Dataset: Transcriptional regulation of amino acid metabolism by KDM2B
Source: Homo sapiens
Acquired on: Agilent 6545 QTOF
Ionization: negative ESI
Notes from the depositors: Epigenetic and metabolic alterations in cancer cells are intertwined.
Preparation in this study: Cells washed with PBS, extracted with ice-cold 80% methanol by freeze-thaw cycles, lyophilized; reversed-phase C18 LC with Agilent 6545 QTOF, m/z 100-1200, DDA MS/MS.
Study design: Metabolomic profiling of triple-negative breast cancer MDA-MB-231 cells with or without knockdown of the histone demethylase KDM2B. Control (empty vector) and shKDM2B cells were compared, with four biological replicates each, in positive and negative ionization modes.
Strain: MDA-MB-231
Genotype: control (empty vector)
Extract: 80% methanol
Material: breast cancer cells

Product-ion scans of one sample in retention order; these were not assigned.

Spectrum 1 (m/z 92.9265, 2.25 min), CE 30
54.776 0.13
59.813 0.11
68.118 0.12
70.645 0.13
72.940 0.15
85.134 0.12
92.927 1.00

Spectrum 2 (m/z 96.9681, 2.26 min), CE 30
78.957 1.00
79.956 0.03

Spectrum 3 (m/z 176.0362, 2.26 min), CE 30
72.992 0.04
75.007 0.03
78.957 1.00
100.008 0.18
101.004 0.76
113.001 0.03
117.017 0.02
118.965 0.01
126.903 0.01
130.018 0.02
131.014 0.06
132.034 0.04
133.030 0.10
145.030 0.05
146.026 0.48
146.959 0.06
158.925 0.40
174.009 0.04
176.034 0.08

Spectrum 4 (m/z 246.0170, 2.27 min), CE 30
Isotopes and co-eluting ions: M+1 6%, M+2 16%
71.012 0.03
78.957 0.33
88.039 0.03
96.968 1.00
115.003 0.06
129.102 0.08
130.086 0.03
197.082 0.02
201.124 0.07
210.037 0.03

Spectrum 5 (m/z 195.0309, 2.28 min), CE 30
61.009 0.01
75.007 0.01
89.004 0.03
92.928 0.01
96.968 0.04
116.998 0.01
128.034 0.02
130.991 0.04
158.845 0.02
160.840 1.00
191.002 0.01

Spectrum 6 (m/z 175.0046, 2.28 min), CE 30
72.992 0.21
75.007 0.08
100.008 0.35
101.004 0.63
104.037 0.03
117.017 0.06
118.965 0.09
130.018 0.03
130.943 0.09
132.034 0.04
145.029 0.29
146.026 0.58
146.959 1.00

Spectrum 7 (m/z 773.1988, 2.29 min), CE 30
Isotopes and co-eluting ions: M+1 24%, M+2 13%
70.934 0.08
91.107 0.04
100.003 0.05
105.995 0.04
128.035 0.24
143.046 0.24
160.006 0.11
177.033 0.06
197.056 0.05
200.054 0.06
210.089 0.07
226.083 0.05
254.076 0.21
272.088 0.50
286.050 0.05
288.066 0.05
298.101 0.04
304.064 0.33
306.078 1.00
307.077 0.05
344.108 0.09
376.080 0.14
378.101 0.21
466.113 0.04
498.511 0.04
563.758 0.04
611.154 0.05
671.784 0.04

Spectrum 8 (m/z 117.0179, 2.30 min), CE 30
72.007 0.28
73.028 1.00
74.023 0.23

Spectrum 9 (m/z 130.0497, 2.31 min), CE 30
54.327 0.04
59.683 0.04
70.196 0.04
71.507 0.09
73.431 0.04
75.805 0.04
80.307 0.04
88.039 1.00
117.343 0.04
122.887 0.04
123.520 0.04

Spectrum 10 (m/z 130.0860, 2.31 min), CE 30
72.942 0.05
87.044 0.05
88.039 1.00
130.086 0.42

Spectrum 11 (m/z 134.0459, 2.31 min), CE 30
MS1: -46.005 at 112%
75.007 0.18
82.971 0.05
107.035 0.13
132.112 0.06
134.047 1.00

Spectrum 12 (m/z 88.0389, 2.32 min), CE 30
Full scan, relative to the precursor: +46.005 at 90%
71.012 0.40
72.992 0.16
88.039 1.00

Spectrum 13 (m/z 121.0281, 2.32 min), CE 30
52.194 0.03
58.993 0.04
67.309 0.03
71.680 0.05
121.028 1.00

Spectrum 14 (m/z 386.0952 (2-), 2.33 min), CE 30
56.394 0.08
72.941 0.09
74.023 0.14
101.023 0.43
123.726 0.08
128.034 0.73
143.045 0.69
149.210 0.10
160.006 0.17
179.045 0.23
197.056 0.14
200.057 0.11
210.089 0.18
254.077 0.49
258.932 0.09
272.087 1.00
283.041 0.10
304.062 0.37
305.065 0.13
306.078 0.48
338.045 0.11
344.108 0.12
418.266 0.09
542.659 0.09

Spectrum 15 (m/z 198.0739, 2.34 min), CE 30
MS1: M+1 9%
78.957 0.13
88.039 0.29
92.900 0.02
98.955 0.02
127.026 0.02
130.086 1.00
131.089 0.04
142.944 0.06
160.840 0.07
162.838 0.17
198.075 0.02

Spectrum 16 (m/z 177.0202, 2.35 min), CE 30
58.993 0.02
61.009 0.01
75.007 0.01
78.957 1.00
92.994 0.02
100.008 0.08
101.004 0.72
113.001 0.02
119.014 0.02
131.015 0.04
132.034 0.02
133.029 0.13
134.025 0.02
141.867 0.02
146.026 0.23
147.030 0.01
158.925 0.37
174.009 0.01
175.004 0.12

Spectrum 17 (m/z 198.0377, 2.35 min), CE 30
78.957 0.16
80.964 0.02
88.039 0.29
99.043 0.02
130.086 1.00
131.089 0.04
142.946 0.03
152.951 0.02
154.946 0.02
160.840 0.09
162.838 0.23

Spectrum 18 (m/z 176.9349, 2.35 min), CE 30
72.991 0.01
75.007 0.01
78.957 1.00
92.994 0.02
100.007 0.11
101.004 0.82
113.001 0.03
115.019 0.02
117.035 0.01
119.014 0.01
131.014 0.07
132.034 0.02
133.029 0.16
134.025 0.02
146.026 0.32
158.925 0.36
174.009 0.02
175.004 0.16
176.935 0.52

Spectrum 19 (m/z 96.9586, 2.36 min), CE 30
69.703 0.03
78.957 1.00
79.956 0.02
96.958 0.56

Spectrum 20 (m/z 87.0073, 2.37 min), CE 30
59.012 0.14
64.797 0.13
87.008 1.00

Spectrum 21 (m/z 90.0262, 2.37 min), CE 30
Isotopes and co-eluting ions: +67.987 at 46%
65.011 0.11
71.012 0.28
72.992 0.27
74.106 0.11
87.007 0.24
90.026 1.00

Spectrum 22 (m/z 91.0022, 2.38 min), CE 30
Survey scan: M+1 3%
71.543 0.79
72.511 0.96
72.992 0.90
79.530 0.88
86.934 1.00

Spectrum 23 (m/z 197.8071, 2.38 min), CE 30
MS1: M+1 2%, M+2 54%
78.957 0.12
80.964 0.03
88.039 0.22
98.955 0.03
130.086 1.00
142.946 0.06
145.992 0.02
151.060 0.03
160.840 0.28
162.838 0.89
197.808 0.98

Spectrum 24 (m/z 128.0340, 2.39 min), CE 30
51.715 0.13
69.788 0.94
81.543 0.15
128.034 1.00

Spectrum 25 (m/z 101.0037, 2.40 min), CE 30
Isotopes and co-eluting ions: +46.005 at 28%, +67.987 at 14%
53.102 0.08
64.273 0.08
71.866 0.12
101.004 1.00

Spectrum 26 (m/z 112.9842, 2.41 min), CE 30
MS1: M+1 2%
68.994 1.00
69.957 0.08
70.890 0.01
112.984 0.06

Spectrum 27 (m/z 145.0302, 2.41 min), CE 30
52.037 0.07
71.956 0.15
87.024 0.27
101.004 0.32
111.857 0.07
145.030 1.00

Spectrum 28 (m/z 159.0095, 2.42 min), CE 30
72.992 0.01
78.957 0.01
80.010 0.01
97.064 0.01
100.008 0.04
101.004 0.17
114.987 0.01
116.014 0.01
130.982 0.03
159.010 1.00

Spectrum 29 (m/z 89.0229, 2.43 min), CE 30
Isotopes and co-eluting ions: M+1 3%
60.992 0.01
71.012 0.03
72.992 0.01
87.007 0.02
89.023 1.00

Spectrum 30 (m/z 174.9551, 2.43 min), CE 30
72.992 0.27
75.007 0.12
100.008 0.28
101.004 0.61
109.021 0.02
117.034 0.07
118.965 0.07
131.014 0.10
132.034 0.04
145.029 0.29
146.026 0.38
146.959 1.00
153.984 0.03
165.851 0.03

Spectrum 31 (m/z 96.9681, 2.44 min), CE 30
78.957 1.00
79.956 0.02

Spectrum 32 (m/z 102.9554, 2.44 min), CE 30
59.012 1.00
61.615 0.26
64.176 0.28
67.106 0.24
72.939 0.33

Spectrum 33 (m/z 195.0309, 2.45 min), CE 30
61.009 0.02
75.007 0.02
78.957 0.03
89.003 0.04
92.928 0.01
96.969 0.05
116.999 0.02
130.991 0.07
158.845 0.03
160.840 1.00
190.999 0.02
193.015 0.02

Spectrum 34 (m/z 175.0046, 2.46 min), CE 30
56.066 0.02
72.992 0.23
75.007 0.10
87.007 0.03
100.008 0.33
101.004 0.60
115.020 0.03
117.035 0.05
118.966 0.04
130.943 0.08
145.028 0.26
146.026 0.50
146.959 1.00

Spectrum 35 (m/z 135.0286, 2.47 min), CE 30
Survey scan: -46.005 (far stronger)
65.922 0.44
75.007 1.00
87.007 0.60
135.028 0.74

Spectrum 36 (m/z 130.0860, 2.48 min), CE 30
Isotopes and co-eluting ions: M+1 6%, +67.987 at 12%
56.012 0.02
61.991 0.02
64.925 0.02
87.044 0.02
130.086 1.00

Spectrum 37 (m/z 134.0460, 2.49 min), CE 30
71.104 0.14
75.007 0.15
87.007 0.08
107.035 0.10
114.982 0.05
134.047 1.00

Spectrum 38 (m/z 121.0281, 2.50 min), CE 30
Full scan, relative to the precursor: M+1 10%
58.993 0.03
71.679 0.06
83.407 0.03
87.429 0.03
88.960 0.03
121.028 1.00

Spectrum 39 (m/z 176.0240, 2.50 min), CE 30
58.993 0.03
72.992 0.10
75.008 0.06
78.957 0.94
82.976 0.01
87.024 0.02
100.008 0.26
101.004 1.00
113.001 0.02
117.035 0.04
118.965 0.02
130.086 0.03
131.014 0.08
132.034 0.06
133.030 0.15
136.976 0.02
145.029 0.11
146.026 0.65
146.959 0.22
158.925 0.35
174.009 0.06

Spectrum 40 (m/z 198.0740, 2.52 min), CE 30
72.940 0.02
75.007 0.02
78.957 0.11
88.039 0.02
98.956 0.02
130.086 1.00
131.089 0.05
135.092 0.01
142.946 0.04
154.946 0.02
155.082 0.11
160.840 0.05
162.041 0.04
162.838 0.13
198.075 0.02

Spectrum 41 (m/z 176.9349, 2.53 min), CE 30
72.992 0.03
75.007 0.01
78.957 0.95
87.024 0.01
92.994 0.02
100.008 0.14
101.004 1.00
102.007 0.02
113.001 0.02
131.014 0.07
132.034 0.03
133.030 0.21
134.025 0.03
146.026 0.38
158.925 0.34
172.936 0.01
174.009 0.02
175.004 0.17
176.935 0.50

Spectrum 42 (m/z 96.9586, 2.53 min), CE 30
78.957 1.00
79.956 0.03
96.958 0.62

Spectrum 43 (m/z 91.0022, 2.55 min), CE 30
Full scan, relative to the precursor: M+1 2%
57.288 0.76
61.459 0.75
72.399 0.89
72.672 0.89
72.992 1.00
83.512 0.88

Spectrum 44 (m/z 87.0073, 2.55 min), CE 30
71.360 0.43
82.747 0.16
87.007 1.00

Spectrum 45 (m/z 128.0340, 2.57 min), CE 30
50.817 0.20
55.657 0.16
57.927 0.16
65.159 0.15
69.789 1.00
88.287 0.19
128.034 0.78

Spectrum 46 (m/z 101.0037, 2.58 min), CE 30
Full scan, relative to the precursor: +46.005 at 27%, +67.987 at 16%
52.645 0.08
66.697 0.08
71.865 0.11
101.004 1.00

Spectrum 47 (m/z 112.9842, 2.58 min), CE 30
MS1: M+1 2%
64.418 0.01
64.726 0.01
68.994 1.00
80.361 0.01
91.055 0.01
112.985 0.06

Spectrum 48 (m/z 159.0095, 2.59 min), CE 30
61.987 0.01
78.957 0.02
97.064 0.01
100.008 0.06
101.004 0.18
114.987 0.01
116.002 0.02
130.982 0.03
159.010 1.00

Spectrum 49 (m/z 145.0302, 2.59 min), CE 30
60.017 0.06
72.941 0.09
76.962 0.06
87.024 0.25
101.004 0.16
102.054 0.06
145.030 1.00

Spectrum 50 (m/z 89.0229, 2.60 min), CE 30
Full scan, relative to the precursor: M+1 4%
60.992 0.01
71.012 0.03
87.007 0.02
89.023 1.00

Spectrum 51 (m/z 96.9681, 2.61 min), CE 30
78.957 1.00
79.956 0.02
